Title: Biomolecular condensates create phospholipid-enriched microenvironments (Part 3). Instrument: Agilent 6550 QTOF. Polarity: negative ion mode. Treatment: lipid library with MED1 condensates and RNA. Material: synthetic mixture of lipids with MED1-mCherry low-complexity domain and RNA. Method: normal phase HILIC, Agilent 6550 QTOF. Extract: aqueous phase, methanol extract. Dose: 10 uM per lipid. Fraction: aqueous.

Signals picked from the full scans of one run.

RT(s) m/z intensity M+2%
79 765.369 3.1e4 -
79 277.184 2.9e4 -
79 586.291 2.5e4 -
79 45.993 2.4e4 -
79 958.055 2.4e4 -
79 461.107 2.4e4 -
79 955.992 1.7e4 -
79 315.137 1.7e4 -
79 356.171 1.7e4 -
79 165.019 1.7e4 -
79 255.122 1.6e4 -
79 805.437 1.5e4 -
79 487.017 1.4e4 -
79 195.032 1.4e4 -
79 789.442 1.3e4 -
79 441.006 1.3e4 -
79 202.991 1.3e4 -
79 757.313 1.3e4 -
79 349.012 1.3e4 -
79 483.021 1.2e4 -
79 289.008 1.1e4 -
79 449.019 1.1e4 -
79 570.363 1.1e4 -
79 385.017 1.1e4 -
79 252.969 1.1e4 -
79 482.027 1.1e4 -
79 475.122 1.1e4 -
79 567.016 1.0e4 -
79 535.015 1.0e4 -
79 611.023 9.7e3 -
79 434.022 9.6e3 -
79 481.021 9.4e3 -
79 551.025 9.2e3 -
79 484.018 9.2e3 -
79 561.023 9.0e3 -
79 398.022 8.9e3 -
79 597.025 8.8e3 -
79 607.027 8.7e3 -
80 241.144 4.7e4 -
80 273.134 3.9e4 -
